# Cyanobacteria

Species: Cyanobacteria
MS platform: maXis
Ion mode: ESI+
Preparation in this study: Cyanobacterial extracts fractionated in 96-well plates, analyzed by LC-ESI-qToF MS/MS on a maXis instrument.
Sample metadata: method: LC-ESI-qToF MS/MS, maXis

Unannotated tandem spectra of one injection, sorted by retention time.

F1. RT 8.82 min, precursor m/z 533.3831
442.2135/3
456.2328/3
461.2358/3
471.1810/3
471.2527/6
472.1904/3
472.2458/2
474.2370/3
475.2462/3
476.2235/4
477.2559/5
478.2670/3
485.1966/4
486.2025/5
487.2450/7
488.2487/4
489.2626/4
497.2292/3
500.2225/21
501.2265/9
502.2317/3
505.2589/9
506.2628/5
515.2447/100
516.2484/39
517.2540/8
518.2401/3
531.2375/3

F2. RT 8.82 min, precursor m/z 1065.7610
135.0883/1
158.9633/1
227.9562/1
379.9483/2
437.1790/2
441.9531/1
445.2013/1
478.2285/1
494.5720/1
515.2427/8
516.2449/2
519.8381/1
528.3162/1
529.0986/1
532.2446/1
532.9277/2
533.0974/1
533.2547/100
533.3323/2
533.6768/1
534.2595/41
535.2648/13
536.2583/5
555.2451/1
559.1951/1
797.4443/1
850.4005/1
1063.4524/1

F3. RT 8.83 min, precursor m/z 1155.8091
212.2666/6
362.9284/5
363.1445/6
461.1846/5
533.2567/68
534.2592/24
535.2693/8
537.2175/5
537.3194/7
555.2343/8
556.2359/6
569.1210/6
597.2274/5
598.6239/6
605.2792/9
606.2778/12
619.1985/5
621.2267/8
622.2228/5
622.3072/6
623.2849/100
624.2880/46
625.2968/11
626.8329/5
715.4417/6
727.2858/6
1123.3206/5
1153.4470/7

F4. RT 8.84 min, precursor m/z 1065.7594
515.2429/3
533.2554/100
534.2584/38
535.2645/11
536.2685/2

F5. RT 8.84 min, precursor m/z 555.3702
123.1164/40
225.0386/32
301.2111/98
302.2209/40
321.2351/28
341.2507/28
478.2673/28
482.2008/30
509.2259/26
515.2466/47
515.7216/30
516.2640/30
522.1981/43
522.7274/31
523.2083/32
525.3423/29
532.5231/27
536.4429/26
537.2225/48
538.2220/100
539.2319/34
539.3737/28
543.2165/28
552.1207/26
552.2998/29
552.3733/31
553.2574/59
553.8569/35

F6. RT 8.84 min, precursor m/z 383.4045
45.9369/26
179.1877/26
211.1516/21
225.1046/26
241.8596/23
247.1807/25
255.1406/27
270.1453/26
271.2847/20
273.2549/25
278.7263/22
293.1920/25
295.1908/100
304.2528/23
313.2056/36
322.1917/33
331.2081/39
341.2287/20
342.2330/22
361.9772/23

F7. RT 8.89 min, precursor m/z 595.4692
218.1164/49
226.9506/55
232.1333/47
240.1604/43
263.1459/48
267.9941/49
295.2230/47
304.7806/70
361.0502/57
406.2172/46
421.2463/100
422.2430/80
435.2555/43
465.2660/45
491.2140/48
493.2509/75
496.1794/51
498.5849/53
520.1645/43
522.2953/47
525.3377/58
553.7445/53
555.2206/48
568.1804/47
569.2993/48
572.9772/45
592.3568/55
593.2688/59

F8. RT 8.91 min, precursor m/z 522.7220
85.9354/67
108.0334/67
177.0924/49
184.8915/59
206.0875/49
226.9509/60
252.8840/67
263.1076/55
270.3113/100
294.9055/62
301.2167/51
329.1520/52
330.9054/52
346.1766/56
357.1101/55
383.2997/66
391.1865/55
398.8754/53
413.2671/74
440.9584/51
447.8636/60
459.6777/55
472.8998/51
506.4504/62
508.3914/55
515.3429/55
519.3308/58
521.1874/52

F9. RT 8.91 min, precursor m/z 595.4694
95.0806/26
148.9944/37
204.0983/29
216.0468/32
221.9275/26
281.8384/36
288.9215/29
307.1272/31
345.0963/31
348.2977/28
399.1656/34
407.2051/28
421.2361/40
422.2438/31
479.2434/26
480.2590/26
482.8005/26
493.2621/35
494.2661/46
507.2780/39
509.2948/100
510.2961/29
521.3011/26
552.1698/33
567.2996/98
568.2996/29
569.3162/33
579.2976/31

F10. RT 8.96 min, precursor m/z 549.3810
177.0897/16
207.1573/17
279.2353/14
415.1869/24
421.2498/31
433.1948/24
447.1813/21
460.2346/24
461.2016/45
462.0016/18
463.2215/14
474.1945/19
475.2022/26
475.2453/27
476.2189/100
477.2241/42
477.2750/27
478.2362/20
489.2232/47
493.2521/32
502.6955/16
503.2440/52
505.2499/17
509.1859/16
511.8162/16
521.2534/47
522.2598/26
531.3995/15

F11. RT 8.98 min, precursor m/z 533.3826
419.2285/8
433.2004/21
434.2034/9
434.2438/18
435.2543/48
436.2571/12
447.2163/50
448.2167/13
460.2081/7
461.2368/13
463.2852/11
471.2534/16
472.2656/9
477.2569/9
485.1993/8
486.2064/15
487.2497/21
500.2197/37
501.2240/7
502.2384/8
505.2568/9
506.2340/27
507.2736/47
508.2787/16
515.2448/100
516.2456/51
517.2552/11
520.2495/12

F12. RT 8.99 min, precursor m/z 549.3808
181.0469/11
252.8798/11
407.2186/13
421.2380/13
446.2481/12
447.1809/25
448.2300/12
452.2193/14
461.1948/25
462.2017/24
465.2195/16
474.1923/14
475.2496/15
476.2167/100
477.2270/25
477.2623/43
478.2615/34
488.2149/22
489.2179/15
493.2170/16
493.2614/25
494.2258/12
503.2375/99
504.2414/35
505.2563/54
521.2535/27
522.2602/22
536.2321/12

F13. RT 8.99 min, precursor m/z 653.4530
263.1207/11
268.1935/11
364.1431/11
386.1884/19
401.2040/11
437.7718/12
475.2222/16
479.2393/31
492.2661/11
493.2590/30
494.2610/28
503.2444/13
520.2353/14
523.2341/20
524.2325/30
537.2449/72
539.2584/10
547.2316/16
548.2359/11
551.2639/31
551.3460/10
552.2725/100
553.2764/47
579.2675/29
580.2589/19
621.2958/12
625.3052/11
650.4479/15

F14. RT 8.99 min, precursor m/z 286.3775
102.0921/5
121.1002/4
160.9883/4
172.1696/6
191.9462/5
208.0291/4
281.3177/5
284.2933/100
284.3308/15

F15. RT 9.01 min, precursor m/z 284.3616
90.9279/66
102.0888/55
116.1059/71
125.1009/100
135.1163/69
142.1545/93
149.1477/72
157.9702/71
185.2022/69
185.8473/84
195.9343/76
200.2040/60
209.0753/81
215.8920/97
223.2460/98
230.2790/100
265.2426/81
266.0730/69
267.9981/100
268.7251/64
270.2409/69

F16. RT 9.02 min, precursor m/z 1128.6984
158.9697/9
274.2039/8
292.9577/7
325.1068/8
394.2669/8
507.1722/8
530.9918/8
533.2523/36
534.2547/13
535.2684/100
536.2727/67
537.1266/8
537.2736/12
537.3342/10
550.2674/9
566.2393/8
575.1672/7
584.1458/7
597.2674/8
605.4071/7
656.2023/7
736.2825/7
830.0516/9
947.7229/7
993.0978/7
1033.7543/9
1106.5514/7
1107.0942/7

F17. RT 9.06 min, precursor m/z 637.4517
226.9534/21
353.3007/95
354.3042/37
362.9161/35
430.9151/36
439.2181/25
466.2346/21
476.2137/30
485.2336/24
486.2043/26
486.2369/26
487.2254/21
499.2268/22
507.2172/25
531.2414/61
532.2332/48
549.2469/100
550.2482/24
551.2449/31
559.2268/54
560.2487/33
565.2453/29
583.9874/21
591.2556/71
592.2635/42
622.2888/21
634.4586/53
635.4620/29

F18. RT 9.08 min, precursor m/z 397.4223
134.9800/73
158.9674/72
162.9894/100
171.0750/73
188.8328/100
199.0795/100
210.1502/83
221.2526/97
261.9667/63
272.7660/82
313.1275/75
314.1672/73
321.1258/62
332.9473/65
342.7278/75
353.0461/68
357.1530/72
380.0387/70
394.3661/62
395.2163/68
395.2440/65
395.8761/92
397.4164/77

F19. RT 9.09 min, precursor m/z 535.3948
193.1948/12
251.1458/12
252.8707/13
284.2976/12
435.2526/18
436.2584/12
438.7348/15
448.2227/12
461.2250/17
462.4219/12
463.2650/12
473.2167/14
487.2458/13
500.2102/16
506.2331/14
506.2704/13
507.2710/30
507.3610/12
511.2772/13
515.2408/57
516.2453/25
517.2527/17
518.2484/14
519.5720/12
532.9201/13
533.2540/100
533.3859/14
533.8255/15

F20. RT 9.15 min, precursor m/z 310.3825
97.1015/11
100.0726/8
107.0821/11
109.1017/9
111.1156/16
111.9722/9
114.0911/16
115.0284/9
123.1157/14
135.1148/28
139.1096/15
139.1529/10
142.1207/10
149.1343/20
153.1270/12
158.9677/9
177.1612/13
181.1607/9
184.1676/18
219.2035/9
226.2360/9
233.2244/12
237.2204/14
275.2729/46
276.2798/19
290.9034/9
293.2831/100
294.2879/10

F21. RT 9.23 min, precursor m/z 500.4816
152.1082/22
226.9513/100
271.2599/22
271.8863/27
292.2845/28
293.2038/24
320.8660/25
362.9263/47
368.3029/25
391.1879/31
475.7272/25
497.5651/17
498.3121/23
498.7858/33

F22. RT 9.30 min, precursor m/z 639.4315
184.8969/41
351.0045/30
361.1847/34
421.2346/30
422.2391/72
423.2493/73
451.2152/53
451.2837/39
452.2149/36
461.2182/41
466.2366/37
467.2481/31
492.2230/54
503.2463/71
507.2728/97
508.2859/37
521.2463/36
535.2701/91
536.2800/49
537.2603/32
552.2693/100
553.2733/54
554.2839/31
561.2524/52
579.2566/50
580.2652/67
596.3059/44
621.2666/37

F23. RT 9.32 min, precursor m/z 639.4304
420.2424/18
421.2348/19
422.2465/51
450.2812/15
451.2090/46
465.2261/44
466.2307/39
475.2523/15
476.2455/16
478.2344/15
492.2161/24
503.2430/42
504.2396/18
507.2724/30
508.2808/27
509.2811/19
535.2724/55
536.2769/20
537.2527/15
551.2625/20
552.2719/100
553.2742/48
554.2831/14
561.2482/15
579.2590/42
580.2653/28
593.2765/16
622.2770/21

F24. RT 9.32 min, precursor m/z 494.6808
96.0773/67
226.9526/63
227.1142/51
235.2043/58
242.2874/41
244.0761/53
270.3135/51
271.3195/41
288.9246/100
307.2301/43
308.2180/41
382.8228/41
392.7805/49
405.4304/50
450.8148/47
451.7913/42
456.3422/42
457.1281/49
461.3843/51
491.4513/57
492.0250/45

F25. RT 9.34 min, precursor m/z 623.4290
167.0444/36
239.1579/39
356.9130/37
385.2955/34
407.2444/30
449.2697/33
475.2134/31
481.7938/37
494.3851/29
499.2047/52
521.2310/31
535.2216/34
535.2688/59
536.2574/31
545.2545/51
546.2457/79
547.2121/29
547.2702/70
550.2608/41
564.2669/44
577.2740/31
579.4639/36
591.2554/30
592.8577/29
605.2725/100
606.2704/36
621.2709/83
621.4072/79

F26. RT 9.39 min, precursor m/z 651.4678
145.0815/17
226.9487/28
260.9254/22
283.1012/21
293.1365/19
326.9052/17
476.2174/19
485.0451/21
485.2376/19
486.2183/19
494.5979/18
500.2167/27
503.2421/23
504.2424/18
515.2438/29
521.2556/40
531.2385/27
532.2495/22
549.2484/100
550.2469/54
551.2618/23
559.2292/32
560.2353/35
577.2437/17
605.2749/75
605.3567/20
606.2702/19
649.4836/25

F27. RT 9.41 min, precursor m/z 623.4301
422.2384/8
459.2185/10
472.2242/6
476.2215/16
477.2309/10
485.2315/12
486.1983/6
487.2354/7
489.2259/6
499.2166/11
500.2166/6
501.2347/5
502.2241/6
503.2503/8
504.2463/12
513.2313/5
515.2496/6
531.2370/6
535.2621/11
536.2690/10
545.2526/100
546.2568/53
547.2602/20
564.2758/7
573.2501/63
574.2525/21
605.2744/54
606.2758/19

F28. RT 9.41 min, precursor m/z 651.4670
158.9576/40
172.1079/28
181.0506/26
197.1125/27
226.9498/24
262.2964/27
329.1251/26
355.2982/28
379.9199/25
419.7596/27
461.2434/26
476.2103/27
481.3397/25
485.2288/27
487.2360/27
502.1900/25
504.2524/26
521.2539/38
523.2639/29
531.2382/41
549.2503/100
550.2634/73
551.2677/26
578.2574/27
585.4241/26
605.2784/67
648.5306/30
649.4510/60

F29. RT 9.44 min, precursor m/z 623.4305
200.1631/7
216.9177/7
421.2350/6
459.2138/16
460.2193/12
477.2309/6
485.2328/8
487.2067/7
500.2131/7
504.2478/8
513.2271/8
514.2268/9
531.2405/7
535.2673/12
536.2637/7
545.2493/100
546.2556/27
547.2604/13
550.2540/6
564.2724/9
573.2504/14
574.2458/24
575.2590/8
605.2718/33
606.2769/19
607.2915/6
621.4154/6
621.4928/6

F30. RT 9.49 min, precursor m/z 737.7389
136.0072/68
147.0735/51
207.0964/49
226.9472/93
226.9682/68
227.9466/51
234.8941/47
236.1449/49
242.8289/49
285.1786/58
362.9551/100
377.8882/55
399.1060/74
430.9162/51
456.8578/53
457.3173/55
500.4027/42
523.5956/50
535.5139/50
548.2296/54
563.2083/49
564.3281/49
629.8377/51
673.3915/50
680.8224/59
734.4220/49
735.4181/42
735.5002/96
